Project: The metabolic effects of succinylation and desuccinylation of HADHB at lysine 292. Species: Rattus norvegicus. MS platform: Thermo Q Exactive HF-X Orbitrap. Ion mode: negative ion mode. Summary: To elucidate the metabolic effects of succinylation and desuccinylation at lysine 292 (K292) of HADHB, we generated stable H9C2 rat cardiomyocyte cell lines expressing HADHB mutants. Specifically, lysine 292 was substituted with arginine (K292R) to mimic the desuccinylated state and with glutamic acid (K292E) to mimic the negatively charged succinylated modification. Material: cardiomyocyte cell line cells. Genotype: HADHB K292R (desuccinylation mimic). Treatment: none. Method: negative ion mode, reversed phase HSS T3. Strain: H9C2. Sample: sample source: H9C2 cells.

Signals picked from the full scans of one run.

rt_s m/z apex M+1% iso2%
181 94.029 5.7e5 - -
181 91.028 4.9e5 - -
182 210.076 5.0e5 - -
183 218.103 4.1e5 - -
184 145.086 3.5e6 8 -
184 491.687 1.4e6 58 -
184 186.113 7.1e5 - -
184 85.028 1.2e6 - -
184 289.072 7.2e5 - -
184 143.990 4.5e5 - -
186 225.007 3.8e6 - -
186 163.039 8.4e5 - -
186 226.007 5.3e5 - -
187 278.994 1.1e6 - -
187 612.274 1.2e6 68 -
187 131.016 5.2e5 - -
187 167.034 4.9e5 - -
187 169.061 4.4e5 - -
188 504.945 4.4e5 - -
188 323.028 4.2e5 - -
189 286.522 5.8e5 - -
189 153.868 4.9e5 - -
190 160.841 3.3e6 - -
190 158.081 1.8e6 - -
190 134.864 1.7e6 - -
190 473.259 1.5e6 31 -
190 197.808 1.1e6 - -
190 195.810 9.3e5 - -
190 313.073 9.3e5 - -
190 449.215 8.2e5 - -
190 236.095 7.8e5 - -
190 199.804 5.8e5 - -
191 289.027 8.9e5 - -
191 329.047 6.7e5 - -
191 79.956 5.2e5 - -
191 123.044 4.0e5 - -
192 351.027 7.5e5 - -
192 169.833 4.7e5 - -
192 110.898 4.3e5 - -
193 119.038 7.1e5 - -
193 277.155 5.6e5 - -
193 148.979 4.8e5 - -
193 227.201 1.5e6 - -
194 83.024 3.8e6 - -
195 266.089 4.4e5 - -
196 479.196 1.6e6 36 -
196 333.111 1.6e6 - -
196 149.024 1.1e6 - -
196 152.034 9.4e5 - -
196 490.185 5.3e5 - -
196 257.239 4.8e5 - -
196 302.985 4.6e5 - -
196 438.667 3.5e6 43 -
196 125.023 2.2e6 - -
196 878.338 5.8e5 - -
197 410.564 4.1e6 - -
197 118.040 2.1e6 - -
197 125.060 4.8e5 - -
198 517.287 1.2e6 - -
198 253.217 7.0e5 - -
198 493.239 6.2e5 - -
198 534.211 4.8e5 - -
199 231.081 4.9e6 9 -
199 197.093 1.3e6 - -
199 215.092 7.1e5 - -
199 163.092 4.5e5 - -
199 213.074 9.6e5 - -
199 266.089 4.2e5 - -
200 784.145 9.1e5 30 -
200 573.115 7.2e5 - -
200 85.065 5.2e5 - -
200 139.075 5.1e5 - -
200 289.086 4.4e5 - -
200 323.028 4.1e5 - -
201 83.024 4.0e6 - -
201 106.040 2.6e6 - -
201 327.934 4.0e5 - -
202 193.007 1.5e6 - -
202 391.570 1.3e6 47 -
202 222.090 4.6e5 - -
202 268.117 6.7e5 - -
202 189.029 4.3e5 - -
203 172.097 2.2e6 - -
203 411.064 1.4e6 40 -
203 192.066 1.4e6 - -
203 210.048 8.4e5 - -
203 277.017 8.1e5 - -
203 468.144 4.5e5 - -
203 227.091 4.4e5 - -
203 339.068 4.0e5 - -
204 185.027 2.0e6 - -
204 132.867 1.6e6 - -
204 431.227 8.1e5 - -
204 467.205 7.5e5 - -
204 379.084 5.6e5 - -
204 159.893 5.3e5 - -
205 561.313 9.5e5 - -
205 372.087 2.5e6 - -
205 436.121 2.2e6 22 -
205 153.019 9.8e5 - -
